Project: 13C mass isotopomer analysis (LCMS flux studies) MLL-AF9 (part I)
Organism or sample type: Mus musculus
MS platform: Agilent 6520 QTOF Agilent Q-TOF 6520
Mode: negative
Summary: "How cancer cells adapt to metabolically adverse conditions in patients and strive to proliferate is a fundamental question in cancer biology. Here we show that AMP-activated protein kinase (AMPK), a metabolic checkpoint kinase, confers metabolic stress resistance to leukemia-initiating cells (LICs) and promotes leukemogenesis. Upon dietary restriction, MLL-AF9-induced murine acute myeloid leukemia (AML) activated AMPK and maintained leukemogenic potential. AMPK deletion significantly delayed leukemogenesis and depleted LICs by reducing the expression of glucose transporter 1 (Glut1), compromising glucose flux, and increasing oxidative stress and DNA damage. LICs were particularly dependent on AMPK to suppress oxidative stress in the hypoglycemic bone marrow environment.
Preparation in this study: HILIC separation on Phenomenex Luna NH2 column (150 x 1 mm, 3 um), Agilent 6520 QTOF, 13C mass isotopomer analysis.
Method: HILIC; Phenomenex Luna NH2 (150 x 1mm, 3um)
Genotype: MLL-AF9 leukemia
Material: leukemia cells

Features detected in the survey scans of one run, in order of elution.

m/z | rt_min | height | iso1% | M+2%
931.489 | 28.70 | 1.6e3 | 92 | -
371.245 | 28.70 | 1.3e3 | - | -
913.243 | 28.72 | 3.6e3 | - | -
467.130 | 28.72 | 1.8e3 | - | -
634.481 | 28.72 | 1.7e3 | - | -
472.246 | 28.72 | 1.4e3 | - | -
330.079 | 28.73 | 1.8e3 | - | -
701.175 | 28.73 | 1.8e3 | - | -
593.130 | 28.73 | 1.8e3 | - | -
666.188 | 28.75 | 3.2e3 | - | -
119.034 | 28.77 | 3.7e3 | - | -
719.217 | 28.78 | 5.1e3 | 58 | 31
716.514 | 28.78 | 3.1e3 | - | -
289.059 | 28.78 | 2.3e3 | - | -
830.442 | 28.78 | 1.7e3 | - | -
871.683 | 28.78 | 1.4e3 | - | -
742.530 | 28.80 | 2.1e3 | - | -
329.089 | 28.80 | 1.9e3 | - | -
766.537 | 28.80 | 1.7e3 | - | -
829.950 | 28.80 | 1.6e3 | - | -
723.196 | 28.80 | 1.4e3 | - | -
227.200 | 28.80 | 1.4e3 | - | -
681.487 | 28.82 | 1.5e3 | - | -
347.093 | 28.82 | 1.3e3 | - | -
618.423 | 28.83 | 2.5e3 | - | -
667.180 | 28.83 | 1.9e3 | - | -
831.441 | 28.83 | 1.4e3 | - | -
248.042 | 28.83 | 1.3e3 | - | -
466.134 | 28.85 | 3.1e3 | - | -
283.263 | 28.85 | 3.1e3 | - | -
722.199 | 28.85 | 2.3e3 | - | -
807.234 | 28.85 | 1.5e3 | - | -
826.559 | 28.85 | 1.4e3 | - | -
662.520 | 28.87 | 1.4e3 | - | -
444.240 | 28.88 | 5.1e3 | - | -
697.478 | 28.90 | 3.4e3 | - | -
673.249 | 28.90 | 2.7e3 | - | -
702.516 | 28.92 | 3.8e3 | - | -
698.501 | 28.92 | 2.2e3 | - | -
143.107 | 28.92 | 2.1e3 | - | -
208.933 | 28.92 | 1.5e3 | - | -
668.606 | 28.92 | 1.4e3 | - | -
727.528 | 28.92 | 1.4e3 | - | -
677.497 | 28.93 | 2.7e3 | - | -
631.474 | 28.93 | 1.7e3 | - | -
418.323 | 28.93 | 1.5e3 | - | -
345.086 | 28.95 | 3.3e3 | - | -
504.097 | 28.95 | 1.9e3 | 46 | -
830.446 | 28.95 | 1.9e3 | 66 | -
846.645 | 28.95 | 1.7e3 | - | -
737.219 | 28.95 | 1.6e3 | - | -
617.418 | 28.97 | 6.1e3 | - | -
633.478 | 28.97 | 3.6e3 | - | -
659.522 | 28.97 | 2.9e3 | - | -
396.276 | 28.97 | 1.7e3 | - | -
653.099 | 28.97 | 1.3e3 | - | -
327.030 | 28.98 | 5.4e3 | - | -
326.034 | 28.98 | 3.1e3 | - | -
288.067 | 28.98 | 1.4e3 | - | -
1045.209 | 28.98 | 1.3e3 | - | -
773.176 | 29.00 | 3.9e3 | - | -
674.252 | 29.00 | 1.6e3 | - | -
841.565 | 29.00 | 1.4e3 | - | -
802.583 | 29.00 | 1.3e3 | - | -
417.320 | 29.02 | 6.0e3 | - | -
605.453 | 29.02 | 2.5e3 | - | -
681.492 | 29.02 | 1.9e3 | - | -
644.436 | 29.02 | 1.8e3 | - | -
856.281 | 29.02 | 1.7e3 | - | -
1047.215 | 29.02 | 1.4e3 | - | -
1030.196 | 29.03 | 2.9e3 | - | -
821.582 | 29.03 | 2.0e3 | - | -
878.603 | 29.03 | 1.3e3 | - | -
780.534 | 29.05 | 1.6e3 | - | -
328.033 | 29.05 | 1.3e3 | - | -
862.632 | 29.07 | 1.6e3 | - | -
643.433 | 29.08 | 3.8e3 | - | -
921.191 | 29.08 | 2.1e3 | - | -
923.189 | 29.08 | 1.9e3 | - | -
770.194 | 29.10 | 3.0e3 | - | -
983.156 | 29.10 | 1.4e3 | - | -
679.485 | 29.12 | 2.4e3 | - | -
261.055 | 29.12 | 2.0e3 | - | -
982.280 | 29.12 | 1.3e3 | - | -
248.042 | 29.12 | 1.3e3 | - | -
1028.198 | 29.15 | 4.2e3 | - | -
1031.195 | 29.15 | 1.9e3 | 47 | -
846.634 | 29.15 | 1.8e3 | - | -
328.031 | 29.15 | 1.3e3 | - | -
922.193 | 29.17 | 1.5e3 | - | -
467.134 | 29.18 | 1.8e3 | - | -
973.217 | 29.18 | 1.2e3 | - | -
1027.197 | 29.22 | 5.6e3 | - | -
197.807 | 29.22 | 1.5e3 | - | -
660.542 | 29.22 | 1.3e3 | - | -
1029.196 | 29.23 | 5.0e3 | - | -
914.244 | 29.23 | 2.9e3 | - | -
983.277 | 29.23 | 1.5e3 | 74 | -
867.578 | 29.25 | 3.3e3 | - | -
737.216 | 29.25 | 2.2e3 | - | -
680.479 | 29.27 | 2.0e3 | - | -
769.193 | 29.28 | 4.6e3 | - | -
771.198 | 29.28 | 4.3e3 | 55 | -
981.276 | 29.28 | 1.7e3 | - | -
700.511 | 29.28 | 1.6e3 | - | -
657.559 | 29.28 | 1.5e3 | - | -
330.078 | 29.28 | 1.5e3 | - | -
868.571 | 29.30 | 1.4e3 | - | -
261.056 | 29.32 | 2.0e3 | - | -
618.429 | 29.32 | 1.6e3 | - | -
981.154 | 29.32 | 1.4e3 | - | -
466.172 | 29.33 | 1.7e3 | - | -
249.973 | 29.35 | 1.7e3 | - | -
423.093 | 29.37 | 1.7e3 | - | -
466.126 | 29.38 | 2.7e3 | - | -
869.582 | 29.38 | 1.3e3 | - | -
441.257 | 29.45 | 2.9e3 | - | -
780.517 | 29.45 | 1.3e3 | 61 | -
739.204 | 29.47 | 1.8e3 | - | -
519.264 | 29.47 | 1.6e3 | - | -
738.210 | 29.47 | 1.5e3 | - | -
680.472 | 29.50 | 1.8e3 | - | -
921.525 | 29.50 | 1.4e3 | - | -
603.296 | 29.52 | 1.6e3 | - | -
467.131 | 29.52 | 1.5e3 | - | -
783.245 | 29.53 | 4.0e3 | 64 | 72
773.161 | 29.53 | 2.6e3 | - | -
466.128 | 29.55 | 2.6e3 | - | -
737.207 | 29.57 | 2.5e3 | - | -
271.099 | 29.57 | 2.0e3 | - | -
786.245 | 29.57 | 1.6e3 | - | -
465.140 | 29.58 | 5.8e3 | - | -
423.091 | 29.58 | 1.5e3 | - | -
581.516 | 29.60 | 2.8e3 | - | -
561.315 | 29.60 | 1.4e3 | - | -
677.497 | 29.62 | 1.8e3 | - | -
565.226 | 29.63 | 1.4e3 | - | -
466.142 | 29.65 | 2.3e3 | - | -
407.155 | 29.65 | 1.4e3 | - | -
791.554 | 29.68 | 3.4e3 | - | -
846.642 | 29.70 | 1.8e3 | - | -
862.644 | 29.70 | 1.7e3 | - | -
775.153 | 29.72 | 1.7e3 | - | -
329.285 | 29.72 | 1.6e3 | - | -
359.116 | 29.72 | 1.5e3 | - | -
892.596 | 29.73 | 1.9e3 | - | -
579.509 | 29.75 | 3.4e3 | - | -
779.545 | 29.75 | 1.5e3 | - | -
762.560 | 29.77 | 4.9e3 | - | -
794.310 | 29.80 | 5.5e3 | 52 | 27
598.539 | 29.80 | 2.5e3 | - | -
849.645 | 29.82 | 2.3e3 | - | -
1043.246 | 29.82 | 1.5e3 | - | -
580.513 | 29.83 | 5.6e3 | - | -
345.089 | 29.85 | 3.2e3 | - | -
312.170 | 29.85 | 1.3e3 | - | -
465.138 | 29.87 | 6.1e3 | - | -
466.127 | 29.87 | 2.3e3 | - | -
834.284 | 29.88 | 2.8e3 | 39 | -
1041.247 | 29.88 | 1.5e3 | - | -
584.526 | 29.93 | 2.6e3 | - | -
1103.316 | 29.93 | 1.5e3 | - | -
1042.248 | 29.93 | 1.3e3 | - | -
660.553 | 29.95 | 1.5e3 | - | -
467.134 | 29.95 | 1.3e3 | - | -
466.142 | 29.97 | 2.4e3 | - | -
583.523 | 29.97 | 2.1e3 | - | -
793.572 | 29.97 | 2.1e3 | - | -
519.264 | 29.97 | 1.5e3 | - | -
329.090 | 30.00 | 1.4e3 | - | -
1102.333 | 30.02 | 1.4e3 | - | -
678.477 | 30.03 | 3.5e3 | - | -
765.550 | 30.05 | 1.6e3 | - | -
892.598 | 30.05 | 1.5e3 | - | -
779.555 | 30.05 | 1.3e3 | - | -
197.805 | 30.07 | 1.2e3 | - | -
683.589 | 30.10 | 1.5e3 | - | -
681.490 | 30.13 | 1.5e3 | - | -
764.549 | 30.15 | 3.2e3 | - | -
846.618 | 30.15 | 2.0e3 | - | -
593.255 | 30.15 | 1.7e3 | 47 | -
763.562 | 30.17 | 2.7e3 | - | -
949.217 | 30.17 | 1.5e3 | - | -
951.218 | 30.18 | 1.2e3 | - | -
687.595 | 30.20 | 1.4e3 | - | -
1101.333 | 30.22 | 2.4e3 | 78 | 80
393.279 | 30.22 | 1.8e3 | - | -
582.519 | 30.23 | 4.1e3 | - | -
445.231 | 30.23 | 2.0e3 | 31 | -
771.543 | 30.23 | 1.9e3 | - | -
780.475 | 30.23 | 1.4e3 | - | -
865.601 | 30.25 | 1.4e3 | - | -
824.578 | 30.28 | 2.9e3 | 34 | -
726.529 | 30.30 | 1.4e3 | - | -
572.480 | 30.32 | 2.2e3 | - | -
601.512 | 30.32 | 1.3e3 | - | -
770.547 | 30.33 | 4.4e3 | - | -
850.606 | 30.33 | 3.6e3 | - | -
815.566 | 30.33 | 2.5e3 | 52 | -
780.476 | 30.35 | 1.4e3 | - | -
